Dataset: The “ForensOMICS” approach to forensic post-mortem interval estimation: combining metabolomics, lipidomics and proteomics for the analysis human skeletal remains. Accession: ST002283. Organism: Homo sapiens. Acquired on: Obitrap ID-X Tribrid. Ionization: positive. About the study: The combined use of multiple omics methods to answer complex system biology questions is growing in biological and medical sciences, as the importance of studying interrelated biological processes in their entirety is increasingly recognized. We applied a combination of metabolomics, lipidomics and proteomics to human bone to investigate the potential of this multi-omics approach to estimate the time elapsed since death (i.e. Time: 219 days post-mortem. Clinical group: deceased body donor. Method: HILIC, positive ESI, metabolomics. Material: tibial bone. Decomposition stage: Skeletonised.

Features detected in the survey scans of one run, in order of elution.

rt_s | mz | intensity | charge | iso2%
140 | 346.2764 | 4.8e4 | - | -
141 | 394.2482 | 1.3e5 | - | -
141 | 820.5603 | 1.0e5 | 2 | -
141 | 567.7268 | 9.2e4 | 3 | -
141 | 229.1903 | 6.1e4 | - | -
141 | 393.2093 | 6.0e4 | - | -
141 | 689.8112 | 4.7e4 | - | -
141 | 356.2274 | 4.3e4 | - | -
142 | 173.4599 | 3.0e5 | - | -
142 | 244.2053 | 2.0e5 | - | -
142 | 286.2733 | 1.0e5 | - | -
142 | 762.5192 | 9.8e4 | 2 | -
142 | 553.0516 | 6.8e4 | 3 | -
142 | 632.4317 | 6.5e4 | - | -
142 | 784.5321 | 5.7e4 | 2 | -
142 | 508.9934 | 5.4e4 | - | -
142 | 135.0548 | 4.6e4 | - | -
142 | 199.1072 | 3.7e4 | - | -
142 | 620.4903 | 1.1e5 | 1 | -
142 | 999.6797 | 5.3e4 | - | -
142 | 624.9551 | 5.1e4 | - | -
142 | 227.1383 | 4.2e4 | - | -
143 | 582.4023 | 8.7e4 | 3 | -
143 | 514.3891 | 8.7e4 | - | -
143 | 255.1332 | 6.5e4 | - | -
143 | 137.0705 | 4.3e4 | - | -
144 | 273.1437 | 1.9e5 | - | -
144 | 725.8335 | 1.5e5 | - | -
144 | 508.6591 | 1.2e5 | - | -
144 | 592.4593 | 1.1e5 | - | -
144 | 295.1258 | 1.0e5 | - | -
144 | 539.7168 | 8.8e4 | - | -
144 | 597.0776 | 7.5e4 | 3 | -
144 | 612.0868 | 6.3e4 | - | -
144 | 139.0861 | 6.0e4 | - | -
144 | 265.2631 | 5.9e4 | - | -
144 | 685.5636 | 5.9e4 | - | -
144 | 202.0856 | 5.8e4 | - | -
144 | 797.9974 | 5.3e4 | - | -
144 | 534.3464 | 4.6e4 | - | -
144 | 285.1690 | 4.6e4 | - | -
144 | 387.2488 | 2.9e5 | - | -
144 | 173.4627 | 2.6e5 | - | -
144 | 329.0042 | 1.3e5 | - | -
144 | 370.2949 | 1.1e5 | - | -
144 | 817.6422 | 8.9e4 | - | -
144 | 559.6393 | 8.7e4 | - | -
144 | 445.3017 | 8.2e4 | - | -
144 | 614.4824 | 8.2e4 | - | -
144 | 467.3001 | 7.9e4 | - | -
144 | 647.4425 | 7.6e4 | - | -
144 | 372.3471 | 7.6e4 | - | -
144 | 423.7763 | 7.4e4 | - | -
144 | 425.3103 | 7.4e4 | - | -
144 | 401.2612 | 7.3e4 | - | -
144 | 754.4746 | 7.0e4 | - | -
144 | 149.0228 | 6.6e4 | - | -
144 | 103.0862 | 6.4e4 | - | -
144 | 789.6107 | 6.2e4 | - | -
144 | 158.1535 | 5.3e4 | - | -
145 | 558.8870 | 1.5e5 | 2 | -
146 | 479.3082 | 7.5e4 | - | -
146 | 538.3440 | 6.3e4 | - | -
146 | 305.1564 | 4.6e4 | - | -
146 | 325.1612 | 7.1e4 | - | -
146 | 211.1435 | 5.8e4 | - | -
146 | 611.0520 | 5.2e4 | - | -
146 | 590.4438 | 5.1e4 | - | -
146 | 127.0578 | 4.1e4 | - | -
146 | 164.0701 | 3.9e4 | - | -
146 | 123.9639 | 3.7e4 | - | -
147 | 569.8939 | 2.9e5 | 2 | -
147 | 580.9005 | 2.8e5 | 2 | -
147 | 570.1444 | 2.1e5 | 2 | -
147 | 229.1540 | 2.1e5 | - | -
147 | 581.1510 | 2.0e5 | - | -
147 | 745.1723 | 1.8e5 | - | -
147 | 172.0962 | 1.6e5 | - | -
147 | 559.1380 | 1.5e5 | - | -
147 | 251.1359 | 1.2e5 | - | -
147 | 551.8795 | 1.0e5 | 2 | -
147 | 123.1163 | 9.7e4 | - | -
147 | 841.5218 | 9.0e4 | - | -
147 | 521.3339 | 7.7e4 | - | -
147 | 165.1017 | 7.5e4 | - | -
147 | 552.1301 | 7.4e4 | - | -
147 | 225.1227 | 7.2e4 | - | -
147 | 169.1218 | 6.8e4 | - | -
147 | 464.2985 | 6.8e4 | - | -
147 | 469.8617 | 6.6e4 | - | -
147 | 668.9814 | 6.5e4 | - | -
147 | 127.0497 | 6.3e4 | - | -
147 | 287.2069 | 6.0e4 | - | -
147 | 666.4219 | 5.9e4 | - | -
147 | 732.4598 | 5.7e4 | - | -
147 | 519.3756 | 5.6e4 | - | -
147 | 626.4287 | 5.5e4 | - | -
147 | 178.1220 | 5.1e4 | - | -
147 | 760.4610 | 5.0e4 | - | -
147 | 892.5397 | 4.7e4 | - | -
147 | 349.1827 | 4.7e4 | - | -
147 | 320.2941 | 4.5e4 | - | -
147 | 582.3695 | 4.2e4 | - | -
147 | 580.9289 | 4.0e4 | - | -
147 | 170.1170 | 1.5e5 | - | -
147 | 592.1576 | 1.4e5 | 2 | -
147 | 210.1095 | 8.1e4 | - | -
147 | 274.2732 | 4.7e4 | - | -
148 | 768.5232 | 1.9e5 | 3 | -
148 | 437.2720 | 5.1e4 | - | -
148 | 555.8541 | 4.8e4 | - | -
148 | 744.5036 | 2.0e5 | 1 | -
148 | 340.1960 | 1.8e5 | - | -
148 | 562.8859 | 1.4e5 | - | -
148 | 783.1980 | 1.3e5 | 3 | -
148 | 226.1583 | 1.1e5 | - | -
148 | 591.9067 | 9.3e4 | - | -
148 | 581.6523 | 6.8e4 | - | -
148 | 572.9322 | 6.5e4 | - | -
148 | 523.6685 | 5.2e4 | - | -
149 | 773.8540 | 8.0e4 | 3 | -
150 | 603.1641 | 1.2e5 | - | -
150 | 759.1787 | 1.1e5 | 3 | -
150 | 324.2007 | 9.6e4 | - | -
150 | 797.8731 | 8.9e4 | 3 | -
150 | 573.8923 | 8.4e4 | 2 | -
150 | 614.4206 | 7.5e4 | - | -
150 | 611.3868 | 6.4e4 | - | -
150 | 537.5340 | 5.8e4 | - | -
150 | 345.2306 | 5.2e4 | - | -
150 | 744.8382 | 2.8e5 | - | -
150 | 563.1366 | 1.5e5 | - | -
150 | 264.1486 | 1.5e5 | - | -
150 | 721.5050 | 1.3e5 | 1 | -
150 | 640.5340 | 1.1e5 | - | -
150 | 614.1703 | 1.1e5 | - | -
150 | 574.1430 | 9.7e4 | - | -
150 | 602.9133 | 9.7e4 | - | -
150 | 584.8985 | 9.1e4 | - | -
150 | 279.1846 | 8.6e4 | - | -
150 | 812.8827 | 8.5e4 | 3 | -
150 | 452.3939 | 8.4e4 | - | -
150 | 243.1847 | 8.2e4 | - | -
150 | 239.1381 | 8.2e4 | - | -
150 | 819.5081 | 7.8e4 | 2 | -
150 | 231.1195 | 7.7e4 | - | -
150 | 459.2850 | 7.6e4 | - | -
150 | 585.1498 | 7.3e4 | - | -
150 | 788.5294 | 7.2e4 | 3 | -
150 | 201.0726 | 6.5e4 | - | -
150 | 729.5898 | 6.4e4 | - | -
150 | 223.1169 | 5.8e4 | - | -
150 | 139.1225 | 5.8e4 | - | -
150 | 254.1953 | 5.3e4 | - | -
150 | 624.9560 | 5.2e4 | - | -
150 | 602.9417 | 5.0e4 | - | -
150 | 716.4350 | 4.5e4 | - | -
150 | 436.3988 | 4.1e4 | - | -
151 | 596.3761 | 7.4e4 | - | -
151 | 644.4077 | 4.8e4 | - | -
151 | 624.9269 | 3.9e4 | - | -
151 | 481.2978 | 9.1e4 | - | -
151 | 503.3102 | 6.8e4 | - | -
151 | 842.0231 | 5.9e4 | - | -
151 | 848.5133 | 5.5e4 | - | -
151 | 265.1520 | 5.1e4 | - | -
151 | 483.4072 | 4.6e4 | - | -
151 | 832.5038 | 4.0e4 | - | -
152 | 372.2225 | 5.9e4 | - | -
152 | 328.1955 | 4.6e4 | - | -
152 | 416.2487 | 4.6e4 | - | -
153 | 243.1196 | 1.1e5 | - | -
153 | 519.0414 | 5.1e4 | - | -
153 | 460.2739 | 4.0e4 | - | -
153 | 238.1641 | 2.6e5 | - | -
154 | 816.6385 | 1.9e5 | - | -
154 | 528.4049 | 1.5e5 | - | -
154 | 708.5095 | 1.4e5 | 1 | -
154 | 949.7200 | 1.1e5 | - | -
154 | 525.3238 | 8.4e4 | - | -
154 | 524.4508 | 8.0e4 | - | -
154 | 568.4769 | 7.5e4 | - | -
154 | 192.1377 | 7.4e4 | - | -
154 | 837.0882 | 7.0e4 | - | -
154 | 102.1273 | 4.9e4 | - | -
154 | 779.0466 | 4.4e4 | - | -
154 | 178.1221 | 4.2e4 | - | -
154 | 543.3387 | 4.1e4 | - | -
154 | 612.5029 | 6.7e4 | - | -
155 | 287.2321 | 1.1e5 | - | -
156 | 304.2989 | 3.1e5 | - | -
156 | 250.1065 | 2.8e5 | - | -
156 | 326.3771 | 2.7e5 | - | -
156 | 235.1169 | 2.5e5 | - | -
156 | 358.2066 | 2.2e5 | - | -
156 | 253.1637 | 2.2e5 | - | -
156 | 191.0909 | 2.0e5 | - | -
156 | 154.0857 | 1.8e5 | - | -
156 | 172.0962 | 1.8e5 | - | -
156 | 114.0909 | 1.5e5 | - | -
